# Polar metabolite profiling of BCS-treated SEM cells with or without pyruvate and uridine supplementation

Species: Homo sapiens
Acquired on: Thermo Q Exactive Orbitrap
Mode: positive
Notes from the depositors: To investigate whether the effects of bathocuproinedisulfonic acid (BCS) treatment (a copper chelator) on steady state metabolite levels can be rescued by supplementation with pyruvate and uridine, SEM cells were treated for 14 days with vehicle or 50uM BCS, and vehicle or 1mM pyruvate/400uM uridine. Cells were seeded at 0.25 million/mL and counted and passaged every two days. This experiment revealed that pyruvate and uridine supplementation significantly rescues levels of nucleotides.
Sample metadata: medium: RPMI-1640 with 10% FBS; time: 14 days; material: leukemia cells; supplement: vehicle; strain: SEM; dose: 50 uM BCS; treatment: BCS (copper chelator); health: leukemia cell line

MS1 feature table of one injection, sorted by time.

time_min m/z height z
18.01 554.809 5.7e5 -
18.01 837.716 4.8e5 -
18.01 981.731 4.6e5 -
18.01 84.963 4.0e5 -
18.01 961.719 3.8e5 -
18.01 941.710 3.8e5 -
18.01 719.296 3.5e5 -
18.01 761.285 3.5e5 2
18.01 919.732 3.4e5 -
18.01 765.732 3.4e5 -
18.01 606.291 3.3e5 -
18.01 655.326 3.3e5 -
18.01 770.303 2.3e5 2
18.01 867.248 2.3e5 -
18.01 887.260 2.1e5 2
18.01 72.757 2.1e5 -
18.01 235.013 2.0e5 -
18.01 171.099 2.0e5 -
18.01 294.872 1.9e5 -
18.01 604.318 1.8e5 2
18.01 77.642 1.8e5 -
18.01 765.230 1.6e5 -
18.01 273.167 1.5e5 -
18.01 551.339 1.5e5 -
18.01 814.770 1.4e5 -
18.01 540.347 1.3e5 -
18.01 84.969 1.2e5 -
18.01 86.974 1.2e5 -
18.01 104.008 1.2e5 -
18.01 89.416 9.5e4 -
18.04 959.748 6.4e5 1
18.04 751.764 5.8e5 -
18.04 937.770 5.2e5 -
18.04 784.727 4.6e5 -
18.04 835.751 4.5e5 -
18.04 778.820 4.3e5 -
18.04 157.083 4.1e5 -
18.04 739.306 4.0e5 2
18.04 773.748 3.8e5 -
18.04 659.272 3.3e5 -
18.04 823.288 3.2e5 -
18.04 792.286 3.1e5 2
18.04 708.306 3.0e5 -
18.04 73.196 2.9e5 -
18.04 70.753 2.9e5 -
18.04 930.722 2.9e5 -
18.04 842.791 2.5e5 -
18.04 234.076 2.5e5 -
18.04 846.737 2.4e5 -
18.04 854.284 2.3e5 -
18.04 965.665 2.1e5 -
18.04 949.258 2.0e5 -
18.04 248.930 2.0e5 -
18.04 372.906 1.8e5 -
18.04 795.729 1.7e5 -
18.04 212.032 1.6e5 -
18.04 73.195 1.5e5 -
18.04 82.026 1.5e5 -
18.04 441.295 1.5e5 -
18.04 239.088 1.5e5 -
18.04 84.962 1.3e5 -
18.04 91.420 1.3e5 -
18.04 77.641 1.3e5 -
18.04 100.752 1.2e5 -
18.06 689.766 4.6e5 -
18.06 615.808 4.3e5 1
18.06 758.810 4.3e5 -
18.06 762.755 4.1e5 -
18.06 438.877 2.3e5 -
18.06 298.921 2.1e5 -
18.06 594.830 1.9e5 -
18.06 413.858 1.9e5 -
18.06 844.713 1.9e5 -
18.06 712.251 1.9e5 -
18.06 582.336 1.8e5 2
18.06 647.779 1.8e5 -
18.06 509.346 1.7e5 -
18.06 562.325 1.6e5 -
18.06 857.727 1.6e5 -
18.06 80.085 1.6e5 -
18.06 590.853 1.6e5 -
18.06 408.867 1.4e5 -
18.06 84.531 9.7e4 -
18.06 82.527 9.0e4 -
18.06 91.859 7.8e4 -
18.08 731.746 6.2e5 -
18.08 539.846 5.6e5 -
18.08 572.801 5.3e5 -
18.08 888.734 4.8e5 1
18.08 815.741 4.1e5 -
18.08 877.739 4.0e5 -
18.08 398.882 3.8e5 -
18.08 527.885 3.0e5 -
18.08 666.317 3.0e5 -
18.08 413.263 2.9e5 -
18.08 834.279 2.9e5 -
18.08 435.853 2.9e5 -
18.08 528.853 2.8e5 -
18.08 213.145 2.6e5 -
18.08 677.304 2.5e5 -
18.08 845.266 2.4e5 2
18.08 77.642 2.4e5 -
18.08 447.345 2.2e5 -
18.08 971.241 2.2e5 -
18.08 876.268 2.0e5 -
18.08 866.715 2.0e5 -
18.08 644.334 2.0e5 -
18.08 943.679 1.9e5 -
18.08 433.328 1.9e5 -
18.08 921.705 1.8e5 -
18.08 275.031 1.8e5 -
18.08 982.233 1.8e5 -
18.08 766.732 1.8e5 -
18.08 542.320 1.8e5 -
18.08 115.123 1.4e5 -
18.08 209.972 1.3e5 -
18.08 613.333 1.3e5 -
18.08 149.059 1.3e5 -
18.08 193.130 1.2e5 -
18.08 106.971 1.2e5 -
18.08 77.639 1.1e5 -
18.11 488.840 5.8e5 -
18.11 497.854 3.4e5 -
18.11 823.790 3.0e5 -
18.11 697.314 2.7e5 -
18.11 753.737 2.5e5 -
18.11 907.270 2.4e5 2
18.11 865.276 2.2e5 -
18.11 688.296 2.0e5 -
18.11 817.712 1.9e5 -
18.11 718.826 1.9e5 -
18.11 226.904 1.9e5 -
18.11 822.735 1.8e5 -
18.11 668.289 1.7e5 -
18.11 102.974 1.7e5 -
18.11 626.784 1.6e5 -
18.11 646.308 1.5e5 -
18.11 331.207 1.5e5 -
18.11 859.701 1.4e5 -
18.11 89.107 1.0e5 -
18.13 358.916 6.0e5 -
18.13 700.759 4.2e5 -
18.13 487.866 3.5e5 -
18.13 477.844 3.2e5 -
18.13 404.884 3.2e5 -
18.13 274.890 2.6e5 -
18.13 781.295 2.5e5 -
18.13 656.827 2.4e5 -
18.13 169.979 2.2e5 -
18.13 885.788 2.1e5 -
18.13 772.276 1.9e5 -
18.13 730.288 1.6e5 -
18.13 602.346 1.3e5 -
18.13 898.250 1.3e5 -
18.13 154.044 1.1e5 -
18.13 313.142 1.1e5 -
18.16 128.961 5.0e5 -
18.16 793.758 4.8e5 -
18.16 637.791 4.7e5 -
18.16 940.244 2.0e5 -
18.16 559.851 2.0e5 -
18.16 142.966 1.9e5 -
18.16 615.306 1.9e5 -
18.16 209.941 1.6e5 -
18.16 634.843 1.3e5 -
18.16 316.905 1.1e5 -
18.18 992.721 2.5e5 -
18.18 141.138 1.5e5 -
18.18 462.876 1.3e5 -
18.18 101.071 8.7e4 -
18.21 129.138 3.5e5 -
18.21 90.091 1.7e5 -
18.21 275.028 9.1e4 -
18.21 124.087 8.9e4 -
18.21 203.222 6.9e4 -
18.23 519.820 1.5e5 -
18.23 125.071 1.3e5 -
18.23 202.921 1.0e5 -
18.23 174.204 7.9e4 -
18.26 331.000 1.3e5 -
18.26 169.004 6.8e4 -
18.28 111.091 3.1e5 -
18.28 286.927 1.6e5 -
18.28 484.893 1.5e5 -
18.28 261.130 1.4e5 -
18.28 268.893 9.1e4 -
18.28 462.145 6.8e4 -
18.30 149.059 1.8e5 -
18.30 111.055 1.2e5 -
18.30 186.944 1.1e5 -
18.30 194.117 1.1e5 -
18.30 250.999 6.1e4 -
18.30 280.161 5.4e4 -
18.33 135.101 5.3e5 -
18.33 147.168 1.0e5 -
18.33 202.180 9.5e4 -
18.33 226.936 8.6e4 -
18.33 79.021 6.7e4 -
18.33 269.099 4.8e4 -
18.33 211.096 4.8e4 -
